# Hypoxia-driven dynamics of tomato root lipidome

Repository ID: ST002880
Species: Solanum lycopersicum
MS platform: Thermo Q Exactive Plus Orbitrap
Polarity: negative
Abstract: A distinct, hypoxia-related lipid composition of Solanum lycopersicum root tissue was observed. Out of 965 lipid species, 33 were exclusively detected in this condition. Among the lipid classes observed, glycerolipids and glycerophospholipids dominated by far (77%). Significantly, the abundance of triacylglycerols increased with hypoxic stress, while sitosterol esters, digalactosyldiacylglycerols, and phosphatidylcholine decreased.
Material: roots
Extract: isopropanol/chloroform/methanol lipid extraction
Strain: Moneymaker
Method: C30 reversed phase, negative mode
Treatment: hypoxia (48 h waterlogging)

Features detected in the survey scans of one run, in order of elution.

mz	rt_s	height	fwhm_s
115.9153	1380	7.0e4	29
124.9901	1380	6.2e4	161
329.9016	1380	6.1e4	11
251.8853	1381	7.9e4	24
287.8661	1381	5.3e4	52
197.9625	1381	5.1e4	19
112.9447	1383	1.9e5	26
800.6176	1385	2.2e5	8
112.9806	1385	1.9e5	50
180.9724	1385	1.0e5	52
176.9124	1386	1.9e5	6
740.6415	1386	8.5e4	10
127.0386	1386	8.0e4	8
808.6281	1386	7.7e4	8
111.0074	1386	6.4e4	43
146.9225	1388	3.0e5	19
112.9883	1388	2.1e5	63
112.9457	1388	2.0e5	15
117.0179	1388	1.9e5	578
113.0239	1388	1.8e5	6
239.0594	1388	1.3e5	8
313.0788	1388	1.2e5	10
165.0399	1388	1.1e5	8
223.0279	1388	8.3e4	8
111.0074	1393	5.4e4	36
248.9603	1394	1.7e5	23
112.9974	1396	8.0e4	11
158.8920	1396	7.7e4	15
115.9247	1396	5.1e4	16
113.0230	1398	2.5e5	8
112.9807	1399	1.9e5	19
134.8934	1401	4.1e5	18
200.8582	1401	2.6e5	16
112.9802	1401	1.9e5	21
216.8533	1401	1.8e5	6
259.9007	1401	1.1e5	13
158.9813	1401	1.1e5	14
158.9689	1401	1.1e5	13
158.9675	1401	1.0e5	14
303.8984	1401	8.8e4	11
201.8583	1401	8.2e4	11
826.6324	1401	7.9e4	11
159.0404	1401	7.8e4	14
157.8999	1401	7.7e4	19
115.9604	1401	7.5e4	14
330.8571	1401	7.2e4	16
115.9151	1401	7.1e4	18
217.8534	1401	6.5e4	11
338.8577	1401	5.9e4	16
256.9062	1401	5.8e4	13
115.8796	1401	5.5e4	16
900.7139	1401	5.3e4	10
332.8552	1401	5.1e4	18
895.6675	1402	1.0e5	10
694.6359	1404	1.8e5	10
585.5254	1404	6.1e4	14
271.0161	1404	5.0e4	50
112.9884	1406	2.1e5	19
261.9141	1406	1.6e5	57
136.8905	1406	1.2e5	18
336.8558	1406	1.1e5	18
332.8266	1406	9.2e4	10
334.8547	1406	8.8e4	16
115.9236	1406	8.6e4	16
212.8490	1406	8.3e4	18
199.8504	1406	8.3e4	19
333.8561	1406	8.1e4	16
158.8921	1406	8.0e4	11
251.8852	1406	7.9e4	19
930.7256	1406	7.3e4	10
214.9087	1406	6.7e4	14
322.7977	1406	6.4e4	10
158.9106	1406	6.1e4	17
222.0303	1406	5.8e4	73
335.8562	1406	5.1e4	14
384.2627	1407	1.3e5	153
183.8970	1407	8.4e4	60
668.6199	1407	8.4e4	8
115.9156	1407	6.7e4	13
206.8502	1407	6.1e4	18
236.9299	1407	6.0e4	19
115.9405	1407	5.2e4	18
193.9307	1407	5.1e4	47
838.6311	1409	2.0e5	8
112.9896	1409	9.1e4	20
112.9976	1409	8.9e4	14
792.6335	1409	8.6e4	8
724.6463	1410	2.6e5	8
112.9976	1413	7.2e4	5
898.6992	1418	1.2e5	7
952.7375	1419	6.0e4	8
883.6669	1419	2.4e5	9
899.7019	1420	7.4e4	9
112.9976	1423	6.7e4	9
975.5629	1423	1.0e5	10
112.9795	1424	1.2e5	26
370.2218	1429	4.8e5	30
383.2593	1429	4.3e5	31
597.1887	1429	2.3e5	23
780.6335	1429	1.9e5	6
433.3687	1429	7.5e4	27
158.9806	1429	5.3e4	16
551.1987	1430	2.1e5	24
415.2239	1430	2.1e5	29
112.9447	1430	1.9e5	14
643.1785	1430	1.3e5	26
173.9253	1430	7.5e4	28
158.9676	1430	7.4e4	24
912.6697	1430	6.6e4	8
180.8832	1430	6.0e4	23
145.0495	1432	3.9e5	51
101.9323	1432	2.4e5	25
118.9352	1432	1.2e5	23
158.8920	1432	7.4e4	11
124.9900	1432	5.9e4	27
159.0391	1432	5.8e4	26
483.1954	1432	5.5e4	24
438.2092	1432	5.5e4	23
115.9149	1432	5.5e4	13
190.8875	1434	1.7e5	23
112.9976	1434	8.7e4	15
158.9812	1434	6.8e4	25
222.8777	1435	4.5e5	23
134.8934	1435	3.7e5	23
792.6336	1435	1.9e5	10
160.9173	1435	1.5e5	23
838.6238	1435	1.4e5	8
113.0242	1435	1.3e5	16
136.8904	1435	1.1e5	21
134.9205	1435	8.4e4	25
236.9299	1435	5.9e4	23
115.8784	1435	5.4e4	23
111.0074	1435	5.3e4	37
119.9230	1435	5.2e4	19
128.9273	1435	5.1e4	25
303.8985	1435	5.0e4	18
133.9223	1437	3.3e5	25
189.9203	1437	2.8e5	27
100.9245	1437	2.4e5	24
112.9459	1437	2.1e5	13
224.8798	1437	1.8e5	23
131.9143	1437	1.3e5	24
340.8595	1437	8.2e4	24
299.9191	1437	6.8e4	26
206.8502	1437	6.8e4	16
192.8896	1437	6.5e4	23
100.9447	1437	6.5e4	24
160.9900	1437	5.8e4	23
118.9315	1437	5.8e4	23
343.8524	1437	5.3e4	26
340.2363	1438	4.7e5	32
258.9007	1438	2.0e5	23
127.0387	1438	9.3e4	11
212.8491	1438	8.1e4	21
206.8827	1438	6.9e4	24
329.9015	1438	6.5e4	21
170.8323	1438	5.4e4	18
219.8782	1440	2.8e5	23
112.9801	1440	2.0e5	28
336.8558	1440	9.8e4	21
161.8930	1440	8.8e4	21
407.1687	1440	7.8e4	26
157.9000	1440	7.0e4	21
334.8547	1440	6.3e4	21
193.9304	1440	6.3e4	8
197.9625	1440	6.0e4	23
113.9249	1442	4.0e5	24
114.9327	1442	3.2e5	24
160.9728	1442	3.0e5	25
138.0184	1442	2.8e5	34
216.8791	1442	2.7e5	23
117.9177	1442	2.5e5	25
142.9278	1442	2.4e5	24
342.8549	1442	2.1e5	21
162.8924	1442	2.0e5	24
437.2057	1442	1.9e5	23
145.9301	1442	1.8e5	25
218.8774	1442	1.7e5	23
130.9277	1442	1.6e5	23
160.8916	1442	1.5e5	23
213.9101	1442	1.5e5	23
159.8928	1442	1.5e5	23
156.8938	1442	1.4e5	23
200.8582	1442	1.2e5	19
187.8880	1442	1.1e5	23
180.9723	1442	1.1e5	24
319.8727	1442	1.1e5	10
164.8944	1442	8.1e4	24
189.8882	1442	8.0e4	21
101.9227	1442	6.9e4	23
284.8671	1442	6.9e4	23
158.9689	1442	6.6e4	23
241.8563	1442	6.2e4	18
233.9303	1442	6.1e4	25
294.9503	1442	5.8e4	21
292.8678	1442	5.4e4	13
118.9228	1443	3.9e5	19
220.8770	1443	3.3e5	23
221.8783	1443	1.7e5	23
188.8871	1443	1.2e5	23
